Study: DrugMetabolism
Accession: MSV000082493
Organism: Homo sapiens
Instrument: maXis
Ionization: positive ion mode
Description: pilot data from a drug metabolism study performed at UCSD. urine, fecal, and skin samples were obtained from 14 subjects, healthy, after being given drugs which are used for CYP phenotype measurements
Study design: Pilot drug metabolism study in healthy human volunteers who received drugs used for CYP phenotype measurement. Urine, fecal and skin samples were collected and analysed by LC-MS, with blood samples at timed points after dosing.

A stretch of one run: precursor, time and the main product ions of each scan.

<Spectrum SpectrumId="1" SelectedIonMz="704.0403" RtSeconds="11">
<mz>83.021 135.002 211.904 226.948 494.812 559.740 571.822 602.032 643.797 643.870 643.947 644.016 644.826 645.014 645.068 646.029 648.565 678.773</mz>
<intensity>45 29 38 90 29 35 23 33 28 54 79 999 25 394 42 41 31 41</intensity>
</Spectrum>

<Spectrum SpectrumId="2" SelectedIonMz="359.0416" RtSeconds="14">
<mz>96.921 132.002 177.024 180.894 199.987 202.001 204.022 218.947 226.009 232.905 256.036 257.055 269.048 269.096 270.049 279.023 287.056 297.049 301.037 313.023 315.056 359.042</mz>
<intensity>53 22 21 20 49 19 46 18 20 29 27 19 220 23 27 19 19 42 162 28 89 999</intensity>
</Spectrum>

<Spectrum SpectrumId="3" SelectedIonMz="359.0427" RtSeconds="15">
<mz>96.924 114.892 132.005 180.905 199.990 204.024 226.004 241.018 243.033 244.833 255.032 257.051 269.048 270.051 271.060 287.057 301.041 313.048 315.062 323.023 341.032 359.043</mz>
<intensity>10 9 20 12 45 43 11 14 16 10 25 10 156 22 10 47 73 9 28 10 22 999</intensity>
</Spectrum>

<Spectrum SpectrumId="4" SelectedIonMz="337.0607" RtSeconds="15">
<mz>96.921 120.004 132.003 138.049 146.019 175.049 178.005 203.077 204.023 217.056 218.061 233.052 234.053 235.062 247.065 261.045 267.011 279.055 280.055 291.043 293.074 337.061</mz>
<intensity>14 9 22 14 10 10 10 73 117 15 9 30 10 13 13 29 10 74 16 10 13 999</intensity>
</Spectrum>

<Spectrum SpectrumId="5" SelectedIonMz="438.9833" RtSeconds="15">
<mz>80.949 140.900 162.048 198.861 198.916 214.878 253.018 256.821 258.817 258.972 261.017 274.835 283.024 286.918 293.093 337.057 381.022 382.026 396.997 399.013 403.007 404.013</mz>
<intensity>144 35 32 65 39 35 31 116 50 39 73 41 29 44 86 44 141 83 62 46 999 117</intensity>
</Spectrum>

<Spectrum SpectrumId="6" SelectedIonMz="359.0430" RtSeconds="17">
<mz>175.045 178.009 191.042 197.088 199.990 204.025 205.029 226.007 229.058 239.047 255.035 257.050 269.049 270.053 283.033 287.052 289.027 301.038 302.040 313.047 315.058 359.043</mz>
<intensity>14 18 18 18 120 42 16 25 16 18 22 60 237 19 29 23 19 124 19 22 43 999</intensity>
</Spectrum>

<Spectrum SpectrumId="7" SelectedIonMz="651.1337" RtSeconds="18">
<mz>255.034 269.045 315.079 316.081 337.062 355.034 359.043 360.052 361.052 403.008 404.003 438.982 651.139</mz>
<intensity>20 41 999 132 29 21 649 48 35 52 30 24 342</intensity>
</Spectrum>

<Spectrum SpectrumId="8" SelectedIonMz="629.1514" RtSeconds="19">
<mz>315.077 337.061 338.066 339.067 629.156</mz>
<intensity>105 999 100 26 66</intensity>
</Spectrum>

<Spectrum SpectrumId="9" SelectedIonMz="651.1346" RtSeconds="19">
<mz>203.050 255.036 257.046 269.052 315.080 316.082 317.081 337.062 357.031 359.043 360.043 381.027 403.008 438.986 651.136</mz>
<intensity>32 24 27 52 999 165 22 28 26 783 99 31 61 20 288</intensity>
</Spectrum>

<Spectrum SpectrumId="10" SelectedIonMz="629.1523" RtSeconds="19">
<mz>204.023 315.079 337.061 338.066 629.158</mz>
<intensity>23 120 999 120 38</intensity>
</Spectrum>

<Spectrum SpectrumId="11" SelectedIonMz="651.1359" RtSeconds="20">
<mz>269.048 315.026 315.081 316.085 317.083 353.028 359.043 360.048 649.122 651.134</mz>
<intensity>27 21 999 97 43 22 470 95 21 213</intensity>
</Spectrum>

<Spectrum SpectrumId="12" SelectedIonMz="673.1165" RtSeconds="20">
<mz>199.991 203.047 293.093 315.079 316.085 331.048 333.053 337.061 338.068 339.088 359.044 379.002 381.023 382.036 383.119 403.007 454.963 456.956 494.941 560.046 670.085 673.118</mz>
<intensity>49 43 55 409 36 45 36 535 70 40 105 47 356 100 35 56 38 47 39 36 66 999</intensity>
</Spectrum>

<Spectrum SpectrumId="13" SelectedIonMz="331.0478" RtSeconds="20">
<mz>126.024 133.038 163.055 165.027 169.032 170.944 195.046 201.063 207.046 211.065 217.087 225.058 243.068 251.031 261.069 269.057 279.063 287.054 297.952 305.066 315.030 331.050</mz>
<intensity>21 21 22 29 25 27 25 28 41 29 29 59 86 33 25 34 23 154 21 163 21 999</intensity>
</Spectrum>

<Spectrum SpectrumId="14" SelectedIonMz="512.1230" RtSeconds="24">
<mz>176.068 199.074 204.063 225.053 226.060 262.916 269.038 287.052 303.030 328.953 330.994 331.045 337.065 339.049 347.018 349.057 351.036 361.018 381.028 420.003 423.086 509.860</mz>
<intensity>84 67 92 78 142 64 106 215 106 70 67 999 140 95 70 201 78 78 312 92 67 84</intensity>
</Spectrum>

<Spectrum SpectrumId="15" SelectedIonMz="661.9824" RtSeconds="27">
<mz>96.921 154.084 164.916 203.048 269.032 315.078 316.085 413.979 418.678 444.925 450.837 458.938 480.839 504.010 529.014 536.709 558.017 569.902 607.922 622.013 659.926 659.987</mz>
<intensity>65 98 82 57 93 172 79 68 79 68 76 63 71 87 68 96 104 93 65 254 156 999</intensity>
</Spectrum>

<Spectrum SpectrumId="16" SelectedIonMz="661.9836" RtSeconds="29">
<mz>203.051 219.023 264.983 287.948 315.076 352.852 359.037 370.002 375.004 380.930 402.921 402.995 462.980 466.927 478.932 479.001 546.011 550.892 622.026 659.021 659.988 661.992</mz>
<intensity>51 105 69 113 245 86 108 64 140 54 54 51 61 100 71 103 81 51 211 61 999 100</intensity>
</Spectrum>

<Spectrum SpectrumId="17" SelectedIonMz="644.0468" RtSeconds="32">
<mz>158.838 169.058 203.055 263.037 315.085 337.064 353.023 371.033 404.941 406.817 464.939 470.930 476.010 510.946 566.103 584.815 606.042 609.965</mz>
<intensity>480 679 999 399 579 379 879 439 839 480 579 579 579 939 419 439 659 500</intensity>
</Spectrum>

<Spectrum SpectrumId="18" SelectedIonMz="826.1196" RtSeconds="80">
<mz>188.072 203.050 205.095 227.072 248.913 251.075 460.719 508.771 621.948 622.029 623.000 623.045 644.045 654.819 674.802 690.819 702.943 706.767 738.057 748.025 789.031 792.862</mz>
<intensity>329 88 216 53 53 67 61 49 47 999 67 199 55 47 63 63 73 59 49 55 49 49</intensity>
</Spectrum>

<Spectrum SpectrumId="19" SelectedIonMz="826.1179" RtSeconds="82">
<mz>188.069 188.917 189.057 191.857 205.098 206.054 206.101 307.737 393.963 415.964 476.724 530.833 541.020 622.028 622.360 623.039 624.002 634.061 644.017 689.173 718.997 770.623</mz>
<intensity>130 52 29 53 170 46 109 46 30 46 44 34 35 999 31 83 45 31 37 29 41 30</intensity>
</Spectrum>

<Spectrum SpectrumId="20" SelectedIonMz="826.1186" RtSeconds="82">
<mz>146.056 160.096 188.071 203.056 205.096 206.101 249.060 314.947 391.973 415.970 475.457 513.007 538.994 540.002 550.944 558.032 560.981 621.930 622.030 623.037 644.017 771.058</mz>
<intensity>31 42 292 34 433 34 151 34 47 32 32 45 48 79 39 71 46 37 999 168 52 33</intensity>
</Spectrum>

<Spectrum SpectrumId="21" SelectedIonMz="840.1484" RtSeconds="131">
<mz>219.098 408.225 478.741 486.876 492.857 516.934 566.796 644.014 644.078 645.022 646.014 647.037 662.833 675.764 677.711 681.995 718.975 719.704 749.056</mz>
<intensity>126 54 66 79 104 63 70 999 63 155 57 76 51 95 79 60 79 60 70</intensity>
</Spectrum>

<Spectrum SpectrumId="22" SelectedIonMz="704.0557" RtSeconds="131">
<mz>232.995 412.813 458.867 484.124 534.826 568.930 582.808 584.749 590.785 596.850 627.905 643.571 643.913 643.955 644.010 644.931 645.023</mz>
<intensity>51 33 35 45 30 36 41 24 38 27 47 50 48 35 999 42 236</intensity>
</Spectrum>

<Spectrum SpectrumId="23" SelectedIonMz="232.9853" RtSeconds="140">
<mz>125.879 140.997 153.026 163.054 165.093 176.035 187.000 211.989 232.987</mz>
<intensity>100 65 253 122 91 128 94 65 999</intensity>
</Spectrum>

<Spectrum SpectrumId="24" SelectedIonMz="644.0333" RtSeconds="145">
<mz>159.059 322.868 343.065 352.920 426.877 433.093 449.882 478.921 512.850 512.986 515.906 516.922 522.847 524.755 528.930 538.934 560.892 561.001 564.836 602.042 603.969 626.879</mz>
<intensity>578 511 555 666 511 711 999 622 511 444 555 711 600 489 666 444 777 466 578 533 533 555</intensity>
</Spectrum>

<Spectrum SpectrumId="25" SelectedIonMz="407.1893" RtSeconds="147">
<mz>120.082 121.077 134.994 232.932 264.014 273.982 288.985 317.030 338.108 348.969 349.190 405.263 407.188</mz>
<intensity>87 56 99 79 76 141 119 96 87 82 85 65 999</intensity>
</Spectrum>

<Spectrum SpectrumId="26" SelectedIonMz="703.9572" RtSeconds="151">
<mz>121.028 144.064 155.085 167.034 168.062 186.073 197.049 197.125 200.104 204.085 228.136 274.092 292.104 325.223 356.714 358.683 366.142 407.731 644.012 645.004 657.248 660.355</mz>
<intensity>158 251 110 263 136 189 91 110 163 452 108 535 282 122 127 98 189 98 999 220 129 93</intensity>
</Spectrum>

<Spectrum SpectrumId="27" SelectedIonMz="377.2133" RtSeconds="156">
<mz>151.065 282.033 286.885 287.047 295.175 318.211 338.944 377.212</mz>
<intensity>65 47 37 45 50 30 52 999</intensity>
</Spectrum>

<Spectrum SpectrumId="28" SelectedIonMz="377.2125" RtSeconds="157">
<mz>124.943 134.090 140.971 143.015 188.919 197.044 199.005 219.000 274.702 288.038 308.097 313.208 315.808 316.906 331.051 333.041 333.173 333.856 353.076 355.128 377.215</mz>
<intensity>33 77 77 50 56 62 79 44 39 54 60 64 37 37 58 39 56 62 37 79 999</intensity>
</Spectrum>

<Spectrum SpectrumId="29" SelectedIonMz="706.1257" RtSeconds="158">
<mz>127.084 173.124 201.116 292.095 385.208 391.731 392.711 418.710 420.262 484.255 491.767 520.777 540.271 568.306 587.665 588.332 606.845 643.558 644.005 645.353 704.383 704.437</mz>
<intensity>67 98 80 67 65 64 91 69 95 67 73 95 67 84 89 80 64 73 999 84 144 65</intensity>
</Spectrum>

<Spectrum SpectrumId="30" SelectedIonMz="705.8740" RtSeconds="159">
<mz>173.130 201.123 204.087 208.119 254.115 419.726 455.751 519.779 520.293 567.996 587.026 594.650 608.038 612.318 630.531 637.335 644.011 645.008 655.865 656.097 688.165 703.888</mz>
<intensity>66 179 55 53 55 57 80 107 55 70 55 87 55 57 60 74 999 167 98 58 56 69</intensity>
</Spectrum>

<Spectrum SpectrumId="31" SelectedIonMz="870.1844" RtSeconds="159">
<mz>121.027 135.004 138.052 152.073 167.034 167.078 173.132 186.075 255.169 268.816 274.092 275.102 292.105 483.228 514.277 550.812 592.477 694.913 742.412 756.206 804.759 808.109</mz>
<intensity>227 117 203 106 172 117 113 220 103 103 999 141 323 117 120 165 137 117 103 113 110 134</intensity>
</Spectrum>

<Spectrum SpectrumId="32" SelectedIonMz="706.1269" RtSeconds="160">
<mz>169.134 173.129 201.122 228.135 255.171 292.101 316.912 326.088 327.168 395.198 424.273 467.268 519.793 568.327 601.875 613.656 617.846 643.954 644.008 645.013 654.838 704.417</mz>
<intensity>193 249 330 74 104 111 91 83 70 132 68 70 74 68 72 87 98 140 999 157 102 166</intensity>
</Spectrum>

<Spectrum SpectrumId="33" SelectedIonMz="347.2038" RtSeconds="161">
<mz>148.896 181.066 186.082 262.834 263.075 267.161 273.122 280.992 288.764 305.871 347.203</mz>
<intensity>74 101 59 52 69 128 54 76 49 54 999</intensity>
</Spectrum>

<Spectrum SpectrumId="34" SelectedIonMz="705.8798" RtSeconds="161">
<mz>83.059 124.077 185.045 254.158 274.072 315.124 420.218 452.902 491.777 526.280 587.045 595.994 607.997 613.342 637.987 643.948 644.012 645.014 668.386 681.891 696.749 703.896</mz>
<intensity>85 73 64 66 83 72 83 64 68 64 97 73 85 72 79 66 999 106 81 130 81 75</intensity>
</Spectrum>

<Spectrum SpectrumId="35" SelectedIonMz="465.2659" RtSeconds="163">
<mz>80.948 132.090 233.899 234.919 319.091 325.072 401.260 463.251 465.266</mz>
<intensity>100 58 84 93 40 65 75 86 999</intensity>
</Spectrum>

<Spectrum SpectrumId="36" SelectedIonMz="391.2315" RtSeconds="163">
<mz>210.930 267.005 288.934 295.009 315.066 322.849 328.990 337.968 343.107 371.041 373.171 391.232</mz>
<intensity>48 52 42 94 54 44 69 77 100 39 69 999</intensity>
</Spectrum>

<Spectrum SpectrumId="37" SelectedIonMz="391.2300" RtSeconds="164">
<mz>201.126 210.898 248.054 294.904 299.062 325.994 335.016 348.084 353.004 373.981 386.750 389.177 389.214 391.230</mz>
<intensity>24 19 20 32 20 36 43 28 26 38 27 32 107 999</intensity>
</Spectrum>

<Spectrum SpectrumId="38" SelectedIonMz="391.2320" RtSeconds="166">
<mz>216.075 216.955 242.899 288.156 327.054 333.037 348.849 348.876 391.229</mz>
<intensity>89 83 71 71 71 77 55 102 999</intensity>
</Spectrum>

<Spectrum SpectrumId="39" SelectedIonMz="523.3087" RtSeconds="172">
<mz>141.016 151.038 206.039 227.140 236.966 241.074 246.105 287.052 326.071 327.074 338.215 350.827 351.146 361.112 370.171 398.081 419.091 435.228 520.105 520.145 521.117 523.307</mz>
<intensity>37 31 32 25 25 35 35 25 39 64 28 38 35 43 48 38 32 27 142 37 101 999</intensity>
</Spectrum>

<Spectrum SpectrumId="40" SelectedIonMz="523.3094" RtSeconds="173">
<mz>83.022 145.005 175.033 178.061 189.039 196.869 229.121 256.217 258.941 326.068 329.175 368.019 369.221 453.002 467.039 490.222 503.178 510.299 520.120 521.249 521.287 523.307</mz>
<intensity>24 19 29 19 33 23 20 22 19 39 33 21 24 22 30 23 24 26 23 23 20 999</intensity>
</Spectrum>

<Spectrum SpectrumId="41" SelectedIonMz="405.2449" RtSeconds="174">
<mz>110.068 128.953 163.074 175.040 182.973 186.845 210.891 232.954 262.176 282.008 300.908 303.045 322.063 326.152 339.222 340.097 343.193 352.802 403.197 403.233 405.245</mz>
<intensity>25 49 59 69 45 39 57 26 28 32 55 46 45 54 28 32 111 80 49 60 999</intensity>
</Spectrum>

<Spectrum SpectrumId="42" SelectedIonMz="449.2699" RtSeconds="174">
<mz>118.087 135.107 145.018 190.957 240.117 267.018 268.879 276.156 284.051 288.917 317.127 329.117 344.427 361.931 366.877 373.093 379.017 391.062 403.458 422.440 423.967 449.275</mz>
<intensity>60 83 83 83 48 53 51 71 69 58 62 39 41 51 67 55 76 41 76 108 55 999</intensity>
</Spectrum>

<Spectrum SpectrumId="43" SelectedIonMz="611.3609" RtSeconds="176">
<mz>223.889 262.904 342.853 352.888 380.900 393.256 402.368 423.279 429.100 439.274 440.798 455.745 489.228 492.969 495.968 502.945 508.846 522.204 524.996 588.991 589.124 611.363</mz>
<intensity>125 37 37 49 78 61 65 47 41 92 55 59 37 65 39 59 67 51 63 45 65 999</intensity>
</Spectrum>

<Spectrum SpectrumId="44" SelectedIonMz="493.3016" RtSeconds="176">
<mz>175.090 233.027 236.044 254.911 275.162 285.190 315.051 320.132 321.121 369.057 370.147 382.865 394.996 426.988 443.984 445.490 467.196 469.116 490.995 491.289 493.296</mz>
<intensity>65 48 54 61 72 58 51 81 45 68 38 35 55 52 35 63 38 41 43 37 999</intensity>
</Spectrum>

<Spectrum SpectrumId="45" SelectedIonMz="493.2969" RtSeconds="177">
<mz>89.061 113.021 133.076 235.042 235.984 267.111 286.876 302.980 304.933 320.137 321.116 333.147 339.107 350.781 353.086 376.859 404.935 450.783 453.962 464.985 490.883 493.297</mz>
<intensity>25 22 28 27 22 28 19 27 19 37 21 31 24 25 30 30 24 20 19 28 21 999</intensity>
</Spectrum>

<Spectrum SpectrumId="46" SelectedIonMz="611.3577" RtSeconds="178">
<mz>167.068 253.133 286.839 322.918 376.886 402.809 416.234 434.119 435.228 445.182 463.207 466.881 488.856 510.806 511.157 528.996 532.873 567.179 609.338 611.361</mz>
<intensity>76 113 87 212 73 68 92 79 73 81 73 66 60 52 79 79 71 81 50 999</intensity>
</Spectrum>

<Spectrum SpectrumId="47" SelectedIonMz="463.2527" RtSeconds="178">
<mz>167.993 233.081 247.088 255.088 274.871 301.093 301.986 345.026 361.988 372.020 384.752 386.989 410.762 410.853 461.166 463.254</mz>
<intensity>126 59 82 126 67 97 105 105 67 97 108 94 94 53 82 999</intensity>
</Spectrum>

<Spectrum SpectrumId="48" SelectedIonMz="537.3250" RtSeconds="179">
<mz>200.956 279.905 295.031 306.950 316.915 326.812 330.919 354.173 359.095 363.253 364.258 392.700 405.215 433.933 465.169 472.237 475.677 485.073 517.138 534.222 535.347 537.323</mz>
<intensity>40 37 54 45 26 34 60 46 62 113 49 54 34 40 43 32 37 49 28 39 34 999</intensity>
</Spectrum>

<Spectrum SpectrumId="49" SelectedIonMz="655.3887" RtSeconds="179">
<mz>80.950 106.965 126.980 213.165 269.186 275.046 286.036 296.811 298.922 302.900 310.879 472.849 476.719 526.900 568.241 573.781 592.203 596.896 619.063 634.132 653.355 655.394</mz>
<intensity>88 81 68 66 78 68 116 68 63 71 66 61 111 96 66 73 93 71 83 98 83 999</intensity>
</Spectrum>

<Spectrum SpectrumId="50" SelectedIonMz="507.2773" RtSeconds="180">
<mz>236.926 242.866 276.150 284.110 299.154 329.189 332.144 369.100 379.008 379.072 384.035 393.039 404.862 414.141 428.998 441.142 445.053 459.130 466.978 505.071 505.229 507.277</mz>
<intensity>121 87 151 80 137 131 70 127 74 101 90 107 80 74 90 74 121 90 117 87 74 999</intensity>
</Spectrum>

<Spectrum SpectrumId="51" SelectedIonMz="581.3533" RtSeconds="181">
<mz>177.114 287.116 295.103 305.147 308.330 311.202 332.946 364.929 371.102 372.950 378.098 425.018 446.984 449.980 477.071 477.988 479.200 479.290 490.173 492.560 560.796 581.351</mz>
<intensity>64 42 32 40 25 26 48 40 37 27 44 33 26 27 42 40 33 29 42 57 34 999</intensity>
</Spectrum>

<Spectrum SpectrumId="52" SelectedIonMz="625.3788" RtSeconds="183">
<mz>455.984 477.987 540.003 558.013 622.030 623.031 625.378</mz>
<intensity>23 33 91 30 999 278 111</intensity>
</Spectrum>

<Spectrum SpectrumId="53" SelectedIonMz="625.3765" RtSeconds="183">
<mz>540.007 622.030 623.032 625.375</mz>
<intensity>33 999 285 151</intensity>
</Spectrum>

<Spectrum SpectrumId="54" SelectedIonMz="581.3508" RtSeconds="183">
<mz>174.131 262.919 287.149 299.138 352.949 354.880 365.118 388.250 417.094 446.870 458.956 462.131 472.166 477.522 478.794 496.839 505.024 512.821 515.040 579.180 579.334 581.352</mz>
<intensity>31 27 40 32 44 42 33 27 43 33 32 30 41 51 27 26 47 33 35 35 185 999</intensity>
</Spectrum>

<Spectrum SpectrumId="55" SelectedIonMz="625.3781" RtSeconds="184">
<mz>477.990 540.006 541.012 622.029 623.033 625.378</mz>
<intensity>20 65 23 999 321 141</intensity>
</Spectrum>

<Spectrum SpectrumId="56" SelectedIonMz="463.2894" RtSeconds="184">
<mz>165.992 185.099 188.850 203.068 213.171 231.044 233.079 254.104 281.777 288.160 322.843 323.229 374.275 381.098 385.046 389.025 390.954 415.069 443.284 447.151 461.183 463.288</mz>
<intensity>69 54 52 64 74 60 50 38 30 45 54 40 32 37 64 70 49 64 40 47 47 999</intensity>
</Spectrum>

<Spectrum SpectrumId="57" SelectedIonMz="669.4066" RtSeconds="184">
<mz>264.879 301.118 305.164 313.061 323.215 376.171 428.206 431.211 459.007 515.777 538.960 540.682 541.025 545.282 549.997 558.734 572.190 590.728 610.796 611.228 622.033 669.401</mz>
<intensity>42 55 103 32 42 47 53 45 79 39 70 31 40 39 36 49 40 39 53 34 76 999</intensity>
</Spectrum>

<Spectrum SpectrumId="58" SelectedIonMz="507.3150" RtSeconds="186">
<mz>188.946 278.880 299.196 300.068 332.116 332.144 334.061 337.257 360.946 388.046 405.242 421.043 426.129 431.987 440.992 443.020 446.039 446.089 457.045 458.212 505.286 507.316</mz>
<intensity>16 15 27 21 18 21 20 22 17 32 15 23 19 22 25 17 21 17 24 35 46 999</intensity>
</Spectrum>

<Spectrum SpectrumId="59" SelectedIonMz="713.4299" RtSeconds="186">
<mz>236.937 293.105 349.117 404.871 424.169 471.861 522.879 527.077 538.977 562.941 576.087 580.342 580.819 598.910 599.058 600.775 610.898 654.106 690.068 693.863 711.403 713.437</mz>
<intensity>68 42 52 57 77 61 68 77 70 42 48 63 79 79 39 59 39 55 77 79 94 999</intensity>
</Spectrum>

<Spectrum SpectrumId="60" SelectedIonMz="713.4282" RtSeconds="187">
<mz>243.001 272.118 289.946 332.098 339.971 354.950 403.128 420.993 447.121 470.011 499.211 531.864 533.013 535.463 607.922 620.926 626.383 645.103 653.013 711.431 711.472 713.430</mz>
<intensity>54 56 44 53 40 46 42 60 44 56 65 67 58 42 49 44 40 49 56 49 44 999</intensity>
</Spectrum>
